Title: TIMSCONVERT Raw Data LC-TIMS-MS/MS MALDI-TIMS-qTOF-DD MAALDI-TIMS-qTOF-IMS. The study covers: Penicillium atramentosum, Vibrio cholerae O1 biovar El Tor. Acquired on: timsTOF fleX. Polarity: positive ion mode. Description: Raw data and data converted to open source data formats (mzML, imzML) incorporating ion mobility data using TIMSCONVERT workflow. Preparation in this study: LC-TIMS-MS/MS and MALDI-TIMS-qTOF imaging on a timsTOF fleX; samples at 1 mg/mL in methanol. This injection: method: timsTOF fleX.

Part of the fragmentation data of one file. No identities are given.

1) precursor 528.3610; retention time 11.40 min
95.050 519
119.085 486
125.026 491
147.082 797
179.038 535
221.083 557
277.140 486
307.155 448
323.158 557
325.167 999
379.211 732
379.214 628
379.220 600
425.297 513
441.336 470
442.329 491
453.284 639
453.291 519

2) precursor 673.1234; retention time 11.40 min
101.061 119
457.659 162
654.171 156
668.778 120
668.978 150
670.385 124
670.450 136
670.454 141
670.462 262
670.467 163
670.814 119
670.954 975
670.958 999
671.445 132
671.457 271
671.461 193
671.465 208
671.469 145

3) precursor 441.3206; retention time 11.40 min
97.027 306
107.087 578
117.069 360
121.102 316
135.118 434
163.115 999
191.110 394
237.116 565
237.187 353
237.189 669
238.193 353
265.184 478
339.254 673
339.257 541
340.264 367
441.316 575
441.323 790
441.326 652

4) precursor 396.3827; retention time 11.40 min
95.090 18
97.104 17
102.092 23
113.132 17
117.072 18
123.119 30
128.142 19
131.082 18
146.107 19
147.115 18
158.154 121
158.156 98
158.158 85
158.160 27
159.121 25
396.382 332
396.385 444
396.388 999

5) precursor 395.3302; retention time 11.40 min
95.085 346
95.087 349
131.089 320
142.966 231
143.085 202
170.971 275
211.150 244
223.149 296
229.164 207
251.184 202
270.192 401
307.241 236
311.234 212
313.166 205
325.255 357
377.318 241
377.324 215
395.335 999

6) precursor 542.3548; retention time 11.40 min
105.070 37
120.046 50
121.104 65
162.998 96
173.052 76
173.098 117
199.026 81
213.079 107
231.093 100
372.743 28
394.719 76
413.222 95
464.738 91
471.768 87
525.701 41
542.353 549
542.357 466
542.360 999

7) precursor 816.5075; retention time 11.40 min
101.061 483
113.134 384
115.077 493
118.126 382
131.093 516
133.089 689
147.105 474
177.115 406
524.720 417
683.397 721
683.405 493
726.414 392
739.458 478
814.527 414
814.617 459
816.503 716
816.508 540
816.512 999

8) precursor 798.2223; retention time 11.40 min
101.061 291
101.063 272
101.096 713
101.098 841
103.076 384
103.078 435
103.079 234
117.091 272
125.091 239
133.087 379
133.089 337
145.124 999
145.126 286
147.103 617
203.167 509
518.332 327
798.215 480
798.224 424

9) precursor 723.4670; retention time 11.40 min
101.096 977
103.076 400
117.093 260
131.109 395
133.089 569
145.126 533
147.103 455
721.155 434
721.490 999
721.745 283
721.817 596
721.825 638
723.465 516

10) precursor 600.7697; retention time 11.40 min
101.061 545
101.096 600
101.098 796
102.100 397
103.078 999
113.062 332
115.114 342
133.089 439
145.123 330
145.124 657
193.131 337
243.165 379
247.190 332
247.193 367
280.701 325
347.226 382
397.269 322
532.342 332

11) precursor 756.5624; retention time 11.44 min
95.088 342
105.072 409
151.154 303
172.174 252
551.407 334
558.487 421
558.491 275
576.489 417
576.492 456
576.500 999
576.504 787
576.523 263
577.506 519
577.517 370
578.509 472
701.406 322
738.551 307
739.552 452

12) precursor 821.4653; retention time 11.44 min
99.082 238
103.079 190
139.076 186
185.072 103
324.745 84
600.450 35
685.423 209
763.434 157
807.403 151
821.460 999
821.469 456
821.473 488

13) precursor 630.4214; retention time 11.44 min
99.093 78
110.062 68
308.305 45
321.331 112
628.615 999

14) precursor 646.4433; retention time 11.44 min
111.118 197
111.119 162
139.151 332
159.117 179
195.089 171
301.257 235
395.369 202
395.372 352
395.375 218
413.379 500
413.383 999
413.389 213
414.386 366
414.389 184
431.348 445
431.354 410
433.349 323
449.363 181

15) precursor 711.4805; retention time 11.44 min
107.087 298
125.066 238
137.065 247
431.203 247
460.296 295
509.241 241
518.314 840
580.365 501
611.384 466
620.365 422
620.377 333
620.381 999
620.385 250
620.389 640
621.389 587
621.397 304
622.398 317
639.386 469

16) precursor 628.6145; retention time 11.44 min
159.123 59
628.611 187
628.615 921
628.619 999
628.622 455

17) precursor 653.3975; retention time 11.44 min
96.091 67
118.959 33
203.053 99
222.234 78
355.213 68
432.326 53
559.332 21
615.424 63
616.443 72
637.513 39
638.503 40
649.600 49
651.397 498
651.405 510
651.417 120
651.482 36
651.857 41
653.403 999

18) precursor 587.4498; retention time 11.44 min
109.106 113
131.051 72
161.056 127
203.111 68
291.140 37
292.168 35
297.138 69
412.310 64
427.317 71
428.311 67
467.310 58
511.365 81
547.078 27
568.292 121
568.420 35
587.449 999
587.452 660
587.456 358

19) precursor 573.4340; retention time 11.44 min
175.079 103
177.098 85
231.074 88
235.060 93
311.148 106
328.260 65
356.292 81
363.327 100
407.215 82
411.332 70
453.291 107
528.487 116
571.423 74
573.427 162
573.431 230
573.434 725
573.438 449
573.442 999

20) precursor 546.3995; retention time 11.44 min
107.085 64
135.082 139
149.100 129
167.113 73
177.092 188
177.096 145
195.104 119
223.099 162
269.105 104
279.162 77
325.167 65
325.241 144
353.232 93
353.241 94
427.307 198
453.284 66
455.305 999
456.307 231

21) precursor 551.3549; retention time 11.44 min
163.078 26
213.114 17
346.181 21
405.179 47
495.316 12
517.358 26
549.342 36
551.359 999

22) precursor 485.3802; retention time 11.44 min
109.105 8
405.198 10
434.369 10
443.310 6
469.369 8
485.382 743
485.385 999

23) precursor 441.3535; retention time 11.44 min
101.064 30
124.971 16
125.146 43
130.067 22
135.116 17
173.156 15
237.094 26
265.179 33
327.271 17
362.336 20
399.196 18
405.358 23
407.349 27
407.352 23
423.367 38
441.353 376
441.356 440
441.360 999

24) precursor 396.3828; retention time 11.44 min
96.080 63
105.070 51
110.107 61
116.108 75
158.154 84
158.156 42
159.121 38
235.244 39
241.195 19
313.166 81
396.385 999
396.388 255

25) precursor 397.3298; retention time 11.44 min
95.088 25
100.077 37
107.087 23
109.103 25
133.069 29
133.092 36
139.115 31
150.136 29
171.002 35
199.149 34
267.236 26
315.161 34
315.163 48
333.175 27
397.326 128
397.329 403
397.332 999
397.335 273

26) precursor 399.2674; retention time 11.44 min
116.064 41
117.071 149
117.072 144
117.074 63
119.087 837
119.088 739
119.090 265
121.068 60
145.102 205
145.104 999
145.105 317
146.103 50
146.105 118
146.108 100
183.102 61
249.162 56
249.165 79
399.269 42

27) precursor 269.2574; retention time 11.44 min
100.114 115
100.115 74
102.129 866
114.130 152
128.146 129
170.191 82
184.209 137
184.211 94
186.222 481
186.224 999
187.126 74

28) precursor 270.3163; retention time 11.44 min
100.115 6
102.129 8
186.222 7
186.224 21
186.226 17
186.230 20
187.228 7
258.914 6
270.317 520
270.319 999

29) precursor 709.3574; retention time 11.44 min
279.125 202
455.342 306
649.386 71
650.385 519
651.405 295
651.413 360
652.398 399
652.414 382
653.395 317
676.565 279
709.359 999

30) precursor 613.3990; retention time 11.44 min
146.070 365
149.065 436
189.092 416
216.114 375
231.110 436
261.075 385
293.220 360
334.130 401
362.201 345
409.191 350
421.253 375
423.250 360
511.326 482
511.333 426
520.324 436
539.321 999
539.328 583
595.469 345
